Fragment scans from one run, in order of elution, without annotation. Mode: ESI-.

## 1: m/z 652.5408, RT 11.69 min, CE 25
78.6605 44
84.0586 42
113.9647 48
301.5597 100

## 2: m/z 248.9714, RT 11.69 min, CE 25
110.9409 1
112.9839 23
136.9082 1
168.0519 1
180.9107 3
248.9714 100

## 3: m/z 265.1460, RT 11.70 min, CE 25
96.9584 6
265.1460 100

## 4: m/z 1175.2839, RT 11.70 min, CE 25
91.0204 52
92.9993 10
149.0078 27
165.0391 68
166.0399 7
223.0027 5
223.0264 100
223.0508 5
224.0264 18
225.0232 6
239.0579 21
240.0570 5
297.0447 7

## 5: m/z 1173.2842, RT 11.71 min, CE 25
91.0203 52
92.9997 6
149.0077 28
165.0388 79
223.0264 100
239.0576 28
240.7386 5
1128.2642 6

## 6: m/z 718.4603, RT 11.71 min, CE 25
126.9032 100

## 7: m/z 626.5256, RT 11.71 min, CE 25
240.8077 78
370.3310 100
486.8797 68
517.1238 66

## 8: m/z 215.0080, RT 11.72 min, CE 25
214.9589 1
215.0079 100
215.0561 1

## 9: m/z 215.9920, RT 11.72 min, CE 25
144.0070 2
215.9915 100

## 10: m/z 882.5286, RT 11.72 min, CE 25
126.9031 100

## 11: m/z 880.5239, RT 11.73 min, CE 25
112.9838 8
281.2466 100
283.2627 39
303.2301 8
311.2919 5
456.3427 4
480.3068 7
744.5502 77
744.6992 5
812.5346 11

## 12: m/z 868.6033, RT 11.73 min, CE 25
96.9582 6
112.9837 100
331.2618 37
494.3589 5
808.6158 20

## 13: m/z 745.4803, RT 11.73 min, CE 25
126.9031 19
281.2464 100
282.2498 50
283.2621 33
284.2653 16

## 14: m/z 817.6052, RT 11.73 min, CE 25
168.0422 11
757.6182 100
817.6090 6

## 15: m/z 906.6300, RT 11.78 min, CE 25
112.9838 1
283.2637 2
307.2620 8
770.4076 1
770.5630 7
838.5594 1
860.5431 1
906.6296 100

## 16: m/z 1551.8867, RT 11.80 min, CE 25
75.0070 9
87.0071 37
89.0231 7
100.0382 5
101.0227 10
113.0225 9
116.0337 5
116.8555 4
147.4722 4
158.0444 17
184.0207 10
218.0646 6
262.0913 9
301.5314 16
305.9856 4
306.0810 100
310.0507 6
328.0630 91
521.5590 4
683.4200 5
733.0231 5
856.8630 5
972.7296 6
1175.8032 21
1482.8950 30
1483.8728 9

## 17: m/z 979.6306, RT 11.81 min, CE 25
112.9838 100
180.9711 12
783.6371 19

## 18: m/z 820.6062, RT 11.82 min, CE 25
103.9031 6
110.9384 7
148.1190 6
168.0420 9
234.7533 6
255.2305 100
269.2469 42
283.2630 39
297.2783 76
303.2304 31
305.2457 16
311.2937 7
321.2095 7
329.2461 9
384.0196 6
534.3433 6
752.5522 7
760.5813 82

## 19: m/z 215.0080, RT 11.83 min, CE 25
214.9580 1
215.0078 100
215.1269 1

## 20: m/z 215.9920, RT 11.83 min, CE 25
144.0069 2
215.9914 100

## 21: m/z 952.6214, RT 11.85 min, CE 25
110.9393 6
112.9839 100
161.8142 4
173.9040 4
174.1621 4
305.2467 5
323.9905 4
399.0997 6
405.0067 4
940.9764 6

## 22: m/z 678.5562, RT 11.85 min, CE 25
78.6689 23
81.2411 21
98.6289 20
301.5528 100
485.1860 23
499.9980 24

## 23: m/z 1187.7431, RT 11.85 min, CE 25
78.9572 15
97.9661 4
152.9939 100
238.1120 5
279.2312 50
280.2354 6
281.2475 6
415.2223 23
433.2325 34
434.2337 7
435.2466 14
463.7483 6
695.4604 15
697.4733 7
1021.5937 5
1064.9058 5
1118.4359 5
1158.8754 5
1187.7493 24

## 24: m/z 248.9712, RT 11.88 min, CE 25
112.9838 45
180.9105 4
248.9713 100

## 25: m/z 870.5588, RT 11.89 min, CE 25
96.9582 25
112.9841 6
229.1938 5
283.2416 35
327.2306 100
474.3303 8
492.3431 33
802.5717 74

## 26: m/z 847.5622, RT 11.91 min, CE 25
281.2466 89
282.2498 24
283.2623 5
295.2616 19
296.2665 7
297.2776 27
298.2791 9
331.2620 100
332.2655 63
464.3127 11
465.3107 8
778.5658 7
779.5748 58
786.5967 18
787.6027 37

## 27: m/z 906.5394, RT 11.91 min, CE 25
112.9838 7
126.9036 16
279.2308 100
283.2633 5
307.2621 12
311.2926 26
331.2595 6
508.3367 6
770.5665 78
838.5483 10

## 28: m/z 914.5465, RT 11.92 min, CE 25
112.9837 37
331.2172 4
331.2620 100
446.3020 5
464.3105 14
778.5714 69
846.5497 6

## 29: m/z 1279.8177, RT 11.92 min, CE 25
87.0069 19
306.0805 100
424.7643 16
649.7455 18
671.2748 15
1279.8071 48

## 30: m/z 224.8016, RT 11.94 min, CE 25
126.9031 6
172.2144 1
224.8014 100

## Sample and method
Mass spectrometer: Thermo Q Exactive Plus Orbitrap
Study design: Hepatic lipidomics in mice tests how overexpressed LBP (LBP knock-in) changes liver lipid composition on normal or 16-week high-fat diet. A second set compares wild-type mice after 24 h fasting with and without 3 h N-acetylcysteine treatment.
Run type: pooled QC
Method: negative mode, reversed phase C18
This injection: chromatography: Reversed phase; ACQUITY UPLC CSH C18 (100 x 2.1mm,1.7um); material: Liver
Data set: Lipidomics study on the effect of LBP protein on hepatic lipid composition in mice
